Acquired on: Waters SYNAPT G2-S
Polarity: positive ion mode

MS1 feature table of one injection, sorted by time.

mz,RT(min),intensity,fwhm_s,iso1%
177.123,5.93,2.2e2,23,-
114.959,5.93,1.7e2,6,-
281.100,5.93,1.4e2,10,-
209.925,5.94,2.7e2,6,-
181.104,5.94,2.5e2,9,-
166.954,5.94,2.2e2,8,-
238.153,5.94,2.0e2,5,-
144.977,5.94,2.0e2,8,-
138.967,5.94,1.8e2,7,-
284.238,5.95,3.6e2,3,-
149.018,5.95,3.5e2,4,-
429.250,5.95,2.1e2,11,-
384.267,5.95,2.0e2,6,-
236.937,5.95,1.8e2,7,-
167.912,5.95,1.3e2,9,-
182.131,5.95,1.0e2,4,-
413.276,5.96,2.7e2,7,-
384.775,5.96,1.8e2,6,-
192.145,5.96,1.7e2,8,-
142.956,5.97,2.1e2,7,-
211.092,5.97,1.9e2,8,-
88.947,5.97,1.4e2,6,-
151.916,5.98,2.9e2,7,-
103.949,5.98,2.1e2,7,-
163.034,5.98,1.3e2,11,-
142.960,6.00,3.5e2,8,-
125.980,6.00,3.0e2,5,-
179.062,6.00,2.9e2,5,-
136.926,6.00,2.4e2,7,-
130.002,6.00,1.9e2,10,-
97.955,6.00,1.6e2,18,-
175.108,6.00,1.2e2,6,-
110.003,6.00,9.2e1,6,-
101.958,6.00,8.3e1,8,-
172.130,6.01,2.8e2,4,-
229.103,6.01,2.7e2,4,-
179.104,6.01,1.5e2,7,-
187.121,6.01,1.4e2,11,-
156.037,6.02,4.0e2,6,-
312.327,6.02,3.4e2,11,-
214.139,6.02,2.6e2,6,-
140.063,6.02,1.8e2,25,-
208.939,6.02,1.5e2,14,-
192.937,6.02,1.2e2,9,-
227.088,6.02,1.0e2,5,-
131.924,6.03,2.8e2,4,-
204.113,6.03,1.6e2,10,-
136.106,6.03,1.1e2,4,-
384.274,6.04,1.4e2,13,-
92.960,6.05,2.1e2,5,-
114.084,6.06,4.1e2,6,-
154.975,6.06,1.9e2,12,-
135.987,6.06,1.8e2,11,-
130.153,6.06,1.5e2,4,-
118.059,6.06,1.1e2,5,-
170.975,6.06,2.5e2,5,-
131.944,6.06,1.1e2,6,-
105.027,6.07,3.1e2,9,-
413.275,6.07,2.8e2,5,-
199.146,6.07,2.0e2,7,-
150.123,6.07,9.6e1,5,-
122.054,6.11,1.9e2,9,-
312.331,6.11,1.8e2,5,-
236.937,6.11,1.6e2,7,-
144.976,6.11,1.5e2,7,-
279.864,6.11,1.2e2,6,-
429.246,6.11,1.1e2,5,-
170.113,6.11,9.4e1,8,-
214.915,6.12,4.8e2,21,-
158.091,6.12,4.0e2,8,-
172.972,6.12,2.4e2,12,-
184.882,6.12,1.7e2,6,-
307.859,6.12,1.3e2,9,-
149.053,6.12,1.2e2,5,-
99.962,6.12,1.5e2,7,-
170.972,6.13,2.6e2,5,-
156.957,6.13,1.4e2,11,-
161.006,6.15,2.7e2,8,-
114.963,6.15,2.5e2,4,-
201.106,6.15,2.3e2,8,-
209.978,6.15,1.6e2,26,-
194.116,6.16,3.7e2,5,-
383.266,6.16,1.9e2,6,-
124.082,6.16,1.4e2,4,-
139.958,6.16,1.3e2,6,-
239.068,6.16,1.0e2,7,-
88.008,6.16,7.5e1,5,-
268.910,6.18,2.9e2,25,-
116.970,6.18,2.8e2,11,-
181.930,6.18,2.7e2,12,-
281.099,6.18,1.4e2,4,-
112.949,6.19,4.3e2,15,-
182.957,6.19,3.5e2,4,-
365.161,6.20,3.3e2,5,-
372.265,6.20,2.6e2,5,-
105.027,6.20,1.7e2,4,-
114.966,6.20,1.6e2,6,-
93.967,6.20,1.3e2,10,-
158.093,6.20,4.6e2,5,-
156.040,6.20,3.3e2,4,-
344.231,6.20,2.3e2,4,-
133.080,6.20,2.1e2,4,-
258.885,6.20,1.8e2,24,-
91.048,6.20,1.4e2,4,-
111.085,6.20,1.2e2,6,-
229.138,6.21,2.2e2,10,-
140.992,6.21,1.7e2,9,-
110.002,6.22,2.0e2,10,-
99.961,6.22,1.6e2,6,-
184.989,6.22,1.3e2,3,-
55.928,6.22,8.6e1,8,-
230.888,6.23,3.1e2,25,-
101.933,6.23,1.6e2,5,-
311.204,6.23,6.7e1,5,-
103.949,6.25,2.7e2,11,-
199.177,6.25,2.3e2,7,-
144.977,6.25,1.8e2,9,-
95.966,6.25,1.7e2,12,-
293.109,6.25,1.6e2,3,-
312.333,6.25,1.5e2,6,-
317.053,6.25,1.4e2,10,-
134.937,6.25,1.4e2,9,-
130.153,6.25,1.2e2,7,-
131.945,6.26,1.7e2,16,-
247.891,6.26,1.1e2,7,-
282.907,6.26,1.0e2,6,-
316.215,6.27,4.3e2,4,-
94.958,6.27,2.6e2,7,-
181.106,6.27,2.4e2,8,-
187.122,6.27,1.4e2,10,-
179.101,6.27,9.9e1,6,-
192.944,6.28,3.3e2,9,-
257.098,6.28,2.5e2,6,-
174.144,6.28,2.0e2,8,-
272.881,6.28,9.7e1,6,-
173.071,6.31,1.8e2,4,-
133.921,6.31,1.3e2,7,-
218.923,6.31,1.3e2,6,-
181.983,6.31,1.3e2,22,-
170.973,6.32,1.8e2,25,-
195.114,6.32,9.7e1,6,-
293.113,6.34,2.0e2,2,-
138.984,6.34,1.7e2,5,-
101.943,6.34,1.3e2,6,-
245.132,6.35,2.1e2,7,-
105.027,6.35,1.3e2,8,-
127.973,6.36,2.7e2,6,-
145.030,6.36,2.3e2,6,-
158.955,6.36,2.0e2,6,-
384.269,6.36,1.9e2,7,-
233.076,6.36,1.8e2,13,-
192.936,6.36,1.6e2,4,-
191.941,6.36,1.3e2,5,-
131.927,6.36,1.2e2,10,-
300.197,6.37,1.7e2,6,-
140.956,6.37,1.3e2,12,-
166.954,6.38,2.5e2,6,-
118.080,6.38,2.5e2,3,-
157.998,6.38,1.9e2,12,-
170.114,6.38,1.8e2,11,-
140.993,6.38,1.7e2,10,-
293.107,6.38,1.6e2,5,-
599.412,6.39,4.0e2,5,-
181.104,6.39,3.1e2,11,-
637.370,6.39,2.9e2,4,-
161.007,6.39,2.9e2,5,-
130.001,6.39,2.6e2,4,-
111.084,6.39,1.3e2,7,-
229.103,6.41,3.2e2,15,-
98.963,6.41,1.3e2,5,-
101.934,6.41,1.3e2,6,-
193.137,6.41,1.2e2,4,-
218.866,6.41,1.2e2,6,-
275.081,6.41,1.1e2,5,-
191.937,6.43,3.8e2,8,-
171.095,6.43,3.0e2,18,-
124.950,6.43,2.1e2,3,-
152.975,6.43,1.2e2,6,-
201.106,6.43,1.2e2,10,-
167.089,6.43,1.2e2,5,-
140.962,6.44,1.7e2,11,-
241.104,6.45,1.5e2,16,-
309.940,6.45,1.1e2,14,-
100.926,6.46,1.6e2,6,-
247.891,6.46,1.4e2,14,-
122.054,6.46,1.3e2,11,-
156.074,6.46,1.2e2,9,-
187.002,6.46,8.5e1,9,-
257.100,6.48,3.6e2,12,-
416.297,6.48,2.8e2,7,-
209.925,6.48,2.7e2,30,-
140.063,6.48,2.1e2,21,-
167.912,6.48,1.7e2,8,-
225.107,6.48,1.2e2,9,-
155.065,6.52,1.5e2,6,-
143.955,6.52,1.3e2,15,-
136.916,6.52,1.1e2,13,-
257.097,6.54,4.0e2,9,-
174.181,6.54,3.8e2,12,-
192.946,6.54,3.4e2,17,-
